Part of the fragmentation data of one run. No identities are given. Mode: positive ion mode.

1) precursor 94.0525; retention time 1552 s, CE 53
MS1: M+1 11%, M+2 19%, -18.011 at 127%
strong (>30%): 52.0186 53.7040 55.7840 63.9502 65.1778 80.7070

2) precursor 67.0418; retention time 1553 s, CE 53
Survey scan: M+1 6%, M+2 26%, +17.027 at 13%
strong (>30%): 58.5189 67.0417

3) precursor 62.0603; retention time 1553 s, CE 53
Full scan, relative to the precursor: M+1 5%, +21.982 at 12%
strong (>30%): 62.0603
medium (5-30%): 56.3459 59.6780 60.5272

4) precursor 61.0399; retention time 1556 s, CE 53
strong (>30%): 61.0399
medium (5-30%): 52.1321 53.5771 54.1529

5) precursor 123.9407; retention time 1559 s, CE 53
strong (>30%): 77.0915 77.9286 91.9993 92.0047

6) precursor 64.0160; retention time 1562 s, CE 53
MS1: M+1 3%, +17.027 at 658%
strong (>30%): 53.2640 64.0184

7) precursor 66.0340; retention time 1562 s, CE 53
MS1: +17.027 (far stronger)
strong (>30%): 66.0341
weak (<5%): 50.3158 55.2584 58.2092

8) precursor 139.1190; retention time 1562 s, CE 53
strong (>30%): 92.0030 92.1104 93.0450 121.0399

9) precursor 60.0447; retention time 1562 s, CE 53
strong (>30%): 60.0812
weak (<5%): 60.0447 60.0559

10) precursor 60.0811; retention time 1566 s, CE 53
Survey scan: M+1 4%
strong (>30%): 60.0811
medium (5-30%): 60.0448
weak (<5%): 60.0560

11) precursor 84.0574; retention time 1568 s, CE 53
strong (>30%): 56.0500 76.9509

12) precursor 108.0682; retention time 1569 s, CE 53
strong (>30%): 63.0000 65.0649 72.0809

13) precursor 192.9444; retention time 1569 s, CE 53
strong (>30%): 63.1519 75.3728 76.2298 92.0021 97.8424 152.0652

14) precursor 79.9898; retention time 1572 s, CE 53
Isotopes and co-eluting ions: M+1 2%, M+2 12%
strong (>30%): 55.9870 74.6706 77.5835 78.0449

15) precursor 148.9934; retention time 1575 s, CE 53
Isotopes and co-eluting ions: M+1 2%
strong (>30%): 54.0866 63.3260 70.3381 72.9001 83.6039 85.0258 107.9667

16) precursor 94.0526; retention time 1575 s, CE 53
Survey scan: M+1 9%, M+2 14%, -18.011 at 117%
strong (>30%): 52.0186 60.5873 69.6818 92.0016

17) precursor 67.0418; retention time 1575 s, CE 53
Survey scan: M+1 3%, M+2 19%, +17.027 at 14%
strong (>30%): 53.2561 53.8948 60.9965 62.1440

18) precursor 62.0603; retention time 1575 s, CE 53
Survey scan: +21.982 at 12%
strong (>30%): 62.0604
medium (5-30%): 52.7346

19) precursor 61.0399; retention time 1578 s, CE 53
strong (>30%): 61.0399
medium (5-30%): 55.4105

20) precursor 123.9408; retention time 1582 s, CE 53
strong (>30%): 65.0757 77.0912 92.0031

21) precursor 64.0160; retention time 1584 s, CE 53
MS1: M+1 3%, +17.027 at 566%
strong (>30%): 51.2843 57.4220 58.4616 60.1713 64.0184

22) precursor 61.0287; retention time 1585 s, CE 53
strong (>30%): 61.0399 61.0845
medium (5-30%): 61.0286 61.0781

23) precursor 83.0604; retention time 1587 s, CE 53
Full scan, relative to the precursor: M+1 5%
strong (>30%): 71.3345 83.0605

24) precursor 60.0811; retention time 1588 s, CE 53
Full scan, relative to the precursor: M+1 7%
strong (>30%): 60.0811
medium (5-30%): 60.0447
weak (<5%): 60.0559

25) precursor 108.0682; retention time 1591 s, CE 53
strong (>30%): 62.9999
medium (5-30%): 64.0706 67.0415 72.0808

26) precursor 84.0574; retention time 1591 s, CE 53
strong (>30%): 53.9151 55.9911 56.0500

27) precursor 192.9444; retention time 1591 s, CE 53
strong (>30%): 51.3901 54.6876 72.8210 86.7156 88.4264 96.3040 98.9728 99.8290 104.7224 105.6170 152.0652

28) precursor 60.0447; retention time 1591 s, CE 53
strong (>30%): 60.0811
weak (<5%): 60.0447 60.0559

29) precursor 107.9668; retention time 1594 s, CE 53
strong (>30%): 62.9998 92.0041
medium (5-30%): 75.8837

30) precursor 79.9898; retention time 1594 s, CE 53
strong (>30%): 70.3025 71.6957 73.1648

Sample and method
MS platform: Thermo Q Exactive Orbitrap
Study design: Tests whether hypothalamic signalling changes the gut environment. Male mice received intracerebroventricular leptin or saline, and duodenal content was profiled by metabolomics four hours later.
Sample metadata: run type: pooled QC; sample source: Quality Control; treatment group: Quality Control; material: Duodenum; chromatography: HILIC; Merck SeQuant ZIC-HILIC (150 x 2.1 mm, 5 µm)
Project: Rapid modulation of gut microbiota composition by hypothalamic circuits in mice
